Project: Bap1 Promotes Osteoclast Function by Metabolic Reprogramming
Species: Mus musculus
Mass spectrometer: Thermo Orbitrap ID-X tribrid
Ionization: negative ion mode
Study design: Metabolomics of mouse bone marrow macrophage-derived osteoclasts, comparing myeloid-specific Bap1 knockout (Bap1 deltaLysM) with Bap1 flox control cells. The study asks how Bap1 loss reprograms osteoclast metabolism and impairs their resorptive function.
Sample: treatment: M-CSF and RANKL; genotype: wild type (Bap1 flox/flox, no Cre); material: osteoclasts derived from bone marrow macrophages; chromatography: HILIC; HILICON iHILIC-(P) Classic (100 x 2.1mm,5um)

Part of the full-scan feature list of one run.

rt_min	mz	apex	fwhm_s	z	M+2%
5.92	131.059	2.3e4	9	-	-
5.92	665.281	1.5e4	9	-	-
5.92	408.186	1.3e4	7	-	-
5.92	796.363	9.5e3	7	-	-
5.92	660.255	8.8e3	7	-	-
5.92	649.297	7.6e3	7	-	-
5.92	392.200	6.0e3	7	-	-
5.92	381.108	5.9e3	12	-	-
5.92	791.326	5.2e3	9	-	-
5.92	89.037	5.1e3	10	-	-
5.92	277.116	5.0e3	7	-	-
5.92	525.271	4.6e3	9	-	-
5.92	568.219	4.2e3	7	-	-
5.92	151.017	4.0e3	5	-	-
5.92	643.253	3.8e3	9	-	-
5.92	563.182	3.7e3	12	-	-
5.92	110.072	2.9e3	19	-	-
5.95	261.132	3.0e4	7	-	-
5.95	299.101	2.8e4	9	1	-
5.95	78.959	2.3e4	7	-	-
5.95	302.101	1.8e4	10	-	-
5.95	649.307	1.6e4	7	-	-
5.95	644.271	1.3e4	7	-	-
5.95	316.040	1.2e4	10	-	-
5.95	428.111	9.8e3	9	-	-
5.95	241.072	9.6e3	12	-	-
5.95	633.089	8.3e3	10	-	-
5.95	125.001	7.8e3	10	-	-
5.95	283.114	7.8e3	9	-	-
5.95	167.011	5.9e3	10	-	-
5.95	231.062	4.9e3	7	-	-
5.95	292.072	4.8e3	10	-	-
5.95	239.082	4.7e3	9	-	-
5.95	370.151	4.0e3	5	-	-
5.95	136.051	3.4e3	9	-	-
5.95	368.088	2.0e3	9	-	-
5.95	88.045	1.7e3	7	-	-
5.98	316.116	3.8e4	9	-	-
5.98	226.048	3.0e4	9	-	-
5.98	365.114	2.6e4	9	-	-
